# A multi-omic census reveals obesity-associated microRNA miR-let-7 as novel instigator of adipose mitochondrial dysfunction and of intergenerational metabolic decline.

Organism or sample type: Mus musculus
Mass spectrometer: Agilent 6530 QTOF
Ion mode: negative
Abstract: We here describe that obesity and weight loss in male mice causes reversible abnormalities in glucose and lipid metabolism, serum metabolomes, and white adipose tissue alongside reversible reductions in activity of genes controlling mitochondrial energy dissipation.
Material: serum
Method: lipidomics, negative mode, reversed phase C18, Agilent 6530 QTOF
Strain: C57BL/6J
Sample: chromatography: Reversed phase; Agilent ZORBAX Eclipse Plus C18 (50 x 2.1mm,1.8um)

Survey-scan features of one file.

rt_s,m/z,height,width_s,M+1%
18,792.857,3.5e3,4,-
19,957.968,2.5e4,28,-
26,955.970,7.1e4,28,21
26,958.970,5.3e3,28,22
29,1035.991,3.2e4,28,-
35,982.989,3.3e3,29,-
38,1647.985,5.0e3,28,-
38,384.935,4.0e3,28,10
40,226.978,9.2e3,26,5
40,1033.988,8.4e5,28,22
40,1036.994,4.2e3,28,-
41,233.029,4.9e3,30,-
41,520.909,4.1e3,29,-
46,232.976,3.7e3,5,-
46,499.170,3.7e3,6,-
47,293.179,9.1e3,5,17
47,271.228,9.0e3,4,22
47,321.208,8.5e3,4,23
47,587.378,6.4e3,4,36
47,827.491,5.7e3,4,50
47,225.150,5.4e3,3,-
47,631.405,4.8e3,3,44
47,895.561,4.4e3,3,62
47,409.259,4.1e3,3,31
47,157.123,4.1e3,4,-
47,851.535,1.1e4,4,47
47,365.233,7.1e3,4,23
47,291.165,6.6e3,2,-
47,239.164,5.5e3,4,19
48,584.324,7.5e3,13,43
48,156.993,6.4e3,6,-
48,561.153,4.7e3,4,-
48,807.509,1.8e4,5,45
48,783.464,8.6e3,5,46
49,572.322,5.3e3,8,46
49,295.227,4.5e3,5,-
49,277.181,4.4e3,8,-
49,241.181,2.6e4,4,15
49,739.439,1.1e4,6,40
49,323.185,7.5e3,5,16
49,625.163,4.7e3,5,28
50,763.483,2.3e4,5,43
50,526.314,5.2e3,5,38
50,233.154,4.6e3,5,-
50,962.024,3.3e3,5,-
51,1162.184,3.9e3,4,38
52,719.457,2.2e4,6,42
52,1062.018,1.8e4,6,28
52,695.413,9.5e3,7,39
52,983.386,4.8e3,3,-
52,980.018,1.2e7,6,24
52,1033.988,2.9e5,7,21
52,955.972,1.9e5,5,19
52,983.012,1.1e5,5,16
52,805.985,7.9e4,6,18
52,966.000,7.6e4,6,20
52,982.409,1.7e4,3,-
52,981.623,1.6e4,5,-
52,1079.976,1.2e4,5,39
52,1040.037,7.2e3,6,27
52,978.979,6.6e3,5,-
52,994.030,5.6e3,6,-
52,996.011,4.5e3,5,-
53,1010.026,1.5e4,5,27
53,1024.042,3.5e3,6,-
53,600.332,4.3e3,7,-
54,171.139,9.2e3,7,-
54,576.329,8.4e3,8,37
54,675.429,1.9e4,7,41
55,195.139,3.7e3,6,-
55,651.386,9.1e3,6,40
55,689.175,3.3e3,8,-
56,552.330,3.6e4,6,30
56,143.992,7.4e3,12,-
56,61.989,4.2e3,8,-
56,174.002,4.0e3,11,-
56,634.335,3.6e3,6,36
56,297.244,8.1e3,11,24
56,387.026,8.1e3,14,15
56,325.198,3.6e3,4,-
56,291.008,3.5e3,10,-
57,607.360,6.3e3,6,-
57,463.012,5.9e3,12,15
57,339.201,5.6e3,6,25
57,225.003,4.5e3,10,-
57,631.399,1.7e4,7,39
57,243.196,4.3e3,5,20
57,253.032,3.8e3,19,-
57,269.091,3.6e3,19,-
58,201.037,8.9e3,41,-
58,89.025,7.6e3,18,-
58,540.329,5.7e3,6,38
58,379.246,4.4e3,10,-
59,194.989,2.1e4,16,5
59,529.328,4.6e3,6,36
59,554.317,4.5e3,4,-
60,171.028,3.7e4,20,-
60,742.353,3.6e3,11,-
61,179.056,3.9e3,18,-
61,237.150,3.9e3,5,18
61,127.002,1.3e4,32,-
61,505.267,3.9e3,4,41
62,587.365,2.1e4,7,35
62,586.361,5.7e3,6,-
63,476.278,3.3e4,9,27
63,736.336,5.8e3,11,41
63,558.286,4.2e3,8,-
63,218.933,3.4e3,36,-
63,578.347,4.2e5,8,30
63,660.349,1.9e4,10,34
63,1097.677,1.2e4,5,59
63,221.154,3.3e3,9,-
64,504.308,5.7e3,9,-
64,343.228,4.8e3,5,30
64,602.346,1.3e5,9,33
64,500.283,4.7e4,8,31
64,542.337,7.6e3,7,-
64,1121.677,7.3e3,7,67
64,1145.677,4.6e3,7,64
65,626.346,6.3e4,9,36
65,524.278,4.8e4,8,31
65,582.287,5.2e3,9,-
65,543.335,3.3e4,6,32
65,197.155,1.4e4,6,15
65,293.178,8.9e3,26,-
65,684.349,6.4e3,10,45
65,606.285,5.2e3,8,-
66,250.145,3.7e3,4,28
66,708.350,3.4e3,10,46
66,445.200,1.9e4,41,26
66,279.159,6.1e3,6,-
66,566.342,3.9e3,10,42
67,269.213,6.8e3,7,18
67,351.216,3.7e3,6,-
68,265.148,5.3e3,27,17
68,181.072,4.5e3,24,-
68,309.176,3.5e3,24,-
68,1287.016,4.9e3,5,32
68,291.199,3.8e3,25,29
68,277.184,3.4e3,22,-
69,485.287,3.8e3,6,35
69,499.308,5.0e4,6,-
69,498.311,1.1e4,6,-
69,232.977,3.7e3,29,-
70,1073.676,4.3e3,9,58
71,712.342,1.0e4,8,35
71,718.356,5.0e3,10,39
71,630.366,3.8e3,7,-
71,223.171,3.2e4,6,16
71,480.309,1.1e4,7,30
71,305.177,1.0e4,10,19
71,1545.008,5.8e3,4,80
71,608.319,5.2e3,4,-
71,530.305,4.8e3,9,-
72,554.347,8.6e5,6,30
72,1049.678,4.0e4,5,59
72,1131.680,6.3e3,5,56
72,234.977,4.1e3,20,-
72,614.366,3.6e3,6,49
72,636.349,3.3e4,8,33
73,455.283,5.0e4,7,24
73,1075.693,8.2e3,5,57
73,292.029,3.5e3,8,-
74,216.935,4.3e3,34,-
75,586.340,4.7e3,5,-
75,668.343,3.4e3,6,-
75,452.278,5.6e4,5,23
75,604.360,2.1e4,13,32
75,534.283,6.8e3,6,32
76,235.170,5.9e3,6,-
77,411.256,3.0e4,6,23
77,410.259,7.1e3,6,-
77,513.323,3.8e3,10,-
77,295.227,3.4e3,11,27
78,305.172,6.3e3,9,-
78,156.994,7.3e3,223,-
79,281.173,6.1e3,5,-
79,542.314,4.5e3,6,-
80,199.171,2.7e4,5,14
80,624.316,4.5e3,6,40
81,580.362,3.0e5,7,28
81,738.351,5.6e3,8,39
81,506.325,3.9e3,7,34
81,1101.710,6.0e3,5,70
82,662.364,1.8e4,7,34
82,744.368,4.7e3,8,42
82,367.231,3.3e3,7,-
82,299.259,4.0e3,9,-
83,237.187,8.5e4,5,17
83,319.191,1.8e4,5,18
83,489.277,1.4e4,7,34
83,401.192,5.2e3,6,25
84,498.289,4.4e3,7,-
84,271.228,4.9e3,8,-
85,478.294,1.2e4,7,34
86,469.297,3.4e3,12,36
87,540.365,4.1e3,7,37
88,568.360,9.9e3,10,38
91,473.282,1.5e4,6,31
94,606.377,3.9e3,8,41
97,249.186,9.9e3,6,16
99,225.187,3.5e4,12,17
99,489.277,1.4e4,7,34
99,307.190,6.7e3,7,-
99,297.243,3.8e3,9,25
104,341.270,4.8e3,6,24
107,499.172,4.5e3,60,-
108,119.037,2.0e5,12,6
108,112.986,9.6e4,90,3
108,68.997,9.1e3,89,-
108,248.961,8.5e3,15,-
108,225.006,3.5e3,24,-
108,233.029,3.3e3,12,-
110,665.383,6.9e3,9,29
110,275.202,3.4e3,6,24
111,740.367,5.8e3,8,38
111,746.383,5.5e3,9,-
111,585.379,3.9e3,7,-
111,582.378,2.7e5,7,31
111,664.380,1.9e4,8,-
111,413.291,1.8e4,6,24
111,1105.740,6.2e3,5,65
112,508.340,4.2e3,7,-
113,251.202,1.0e4,7,19
118,480.310,1.8e4,7,28
123,608.393,7.1e3,9,46
127,227.203,1.4e5,6,16
127,309.205,2.3e4,6,19
127,473.212,3.8e3,6,27
127,391.208,7.2e3,6,-
137,277.218,8.5e4,9,19
137,359.221,1.1e4,9,26
137,389.290,3.5e3,44,-
138,441.230,3.5e3,8,31
140,301.218,7.7e3,7,24
142,596.393,6.3e3,8,39
145,411.207,7.0e3,7,26
145,493.210,6.1e3,7,-
145,581.229,4.7e3,8,28
145,338.199,4.4e3,8,34
145,351.197,3.4e3,6,-
146,611.426,9.2e3,4,38
146,693.429,4.1e3,5,47
146,575.213,3.9e3,7,27
146,253.219,8.1e5,6,17
146,335.221,1.2e5,6,20
146,417.224,3.6e4,6,24
146,499.225,1.2e4,8,27
146,529.423,1.1e4,5,40
146,389.193,4.8e3,9,26
146,657.216,3.4e3,9,40
147,465.305,1.3e5,7,30
147,547.307,1.9e4,8,34
147,415.307,1.5e4,7,29
148,550.285,3.9e3,9,34
154,499.172,3.7e3,3,-
157,421.158,3.9e3,53,-
158,467.318,4.4e3,6,31
158,241.218,2.0e4,6,17
161,479.320,3.8e3,5,35
162,695.311,7.6e3,6,39
163,309.177,3.5e3,53,-
167,683.231,3.5e3,7,34
167,279.235,1.7e6,5,20
167,361.237,2.5e5,5,21
167,443.240,6.7e4,5,24
167,581.455,3.4e4,4,45
167,663.458,2.9e4,4,42
167,525.242,1.8e4,6,31
167,818.521,1.2e4,6,51
167,437.223,1.1e4,5,26
167,519.226,7.8e3,5,29
167,739.512,7.5e3,3,26
167,377.211,6.8e3,5,26
167,607.245,6.2e3,7,34
167,601.228,5.0e3,6,36
167,827.465,4.4e3,4,56
167,497.214,3.4e3,3,28
168,736.519,1.6e5,5,46
168,745.461,1.1e4,5,53
168,491.240,8.9e3,4,29
168,364.214,6.3e3,5,-
168,821.473,3.6e3,3,60
168,883.677,3.4e3,4,62
168,327.234,2.2e5,5,24
168,409.237,3.9e4,5,27
168,629.455,1.4e4,4,43
168,610.408,1.2e4,6,33
168,711.457,8.1e3,5,49
168,391.247,4.4e3,6,29
169,605.455,1.1e4,4,45
169,687.458,6.3e3,4,52
169,653.453,3.6e3,4,47
170,303.234,2.5e5,5,21
170,385.237,4.4e4,5,24
170,467.240,9.3e3,5,32
172,762.534,1.5e4,5,50
172,267.234,3.1e4,5,19
172,349.237,5.1e3,6,24
173,489.279,5.5e3,34,36
176,445.201,1.2e4,19,-
178,339.234,3.9e4,5,26
178,605.406,5.9e3,5,44
181,779.465,8.5e3,5,42
181,411.252,6.0e3,5,26
181,367.248,4.8e3,6,28
181,609.441,4.3e3,4,55
181,893.679,3.9e3,4,60
181,255.235,1.9e6,5,18
181,337.237,3.3e5,5,19
181,419.240,1.1e5,5,21
181,615.458,3.6e4,4,36
181,501.242,3.5e4,5,25
181,533.455,3.4e4,4,37
181,329.249,2.5e4,5,25
181,413.223,1.6e4,5,25
181,353.210,8.9e3,6,22
181,577.228,8.0e3,6,34
181,691.444,7.7e3,4,47
181,391.209,6.8e3,7,24
181,665.250,4.0e3,7,34
181,861.469,3.8e3,5,49
181,313.193,3.8e3,5,-
182,697.460,1.7e4,5,42
182,495.226,1.3e4,5,26
182,583.246,1.2e4,6,26
182,773.448,5.7e3,5,51
182,435.214,4.5e3,5,35
182,855.453,4.3e3,4,55
182,811.677,3.8e3,4,57
182,659.231,5.0e3,7,30
184,387.253,6.1e3,5,30
185,305.249,3.6e4,5,21
187,537.379,7.0e3,6,35
187,417.320,3.4e3,7,29
187,588.430,6.4e3,11,40
189,590.445,1.1e4,7,39
189,469.029,3.4e3,9,-
190,329.249,3.3e4,4,24
190,411.252,7.4e3,4,26
191,691.264,3.7e3,8,-
191,641.468,3.5e3,6,-
191,393.262,5.9e3,7,-
192,609.261,1.0e4,8,-
192,588.438,4.2e3,5,-
192,527.258,3.4e4,6,28
192,521.241,1.2e4,6,26
192,1202.250,7.5e3,4,36
192,825.478,6.8e3,5,53
192,461.231,5.9e3,5,24
192,339.210,5.1e3,6,25
192,907.481,4.8e3,6,48
192,1053.729,4.5e3,5,66
192,377.237,4.2e3,5,27
193,281.250,3.4e6,5,20
193,363.253,4.9e5,5,22
193,445.255,1.4e5,5,24
193,585.486,8.2e4,5,39
193,667.489,6.8e4,5,41
193,749.492,2.6e4,5,44
193,439.238,1.8e4,5,25
193,379.227,1.3e4,5,24
193,417.224,1.3e4,6,23
193,366.230,1.1e4,6,25
193,743.475,1.1e4,4,43
193,889.722,8.0e3,4,57
193,661.472,7.9e3,4,43
193,603.244,7.4e3,7,32
193,971.726,6.8e3,5,68
193,499.226,6.0e3,5,27
193,423.271,5.4e3,6,-
193,1047.712,4.0e3,4,64
193,965.708,3.9e3,4,63
193,913.499,3.7e3,6,50
193,276.993,3.4e3,166,-
193,475.265,3.4e3,6,33
193,831.495,9.2e3,6,51
193,622.381,3.9e3,5,-
193,1129.714,3.9e3,4,65
194,387.253,3.8e3,6,-
195,349.237,3.8e3,9,32
195,685.246,4.4e3,8,36
198,764.550,4.4e4,4,50
199,355.265,8.8e3,4,-
199,846.553,4.6e3,4,58
202,413.270,5.5e3,5,30
202,560.436,4.5e4,5,33
202,331.265,3.4e4,5,24
202,269.249,2.0e4,9,23
202,572.435,5.2e3,7,43
202,351.252,3.6e3,7,-
203,445.200,9.9e3,7,-
205,602.446,2.4e4,6,42
206,604.461,5.9e4,5,35
207,307.265,3.0e4,6,22
210,776.500,5.0e3,3,53
210,776.498,4.7e3,6,55
213,574.452,2.6e5,7,35
213,295.265,1.7e4,5,27
213,656.453,8.2e3,7,41
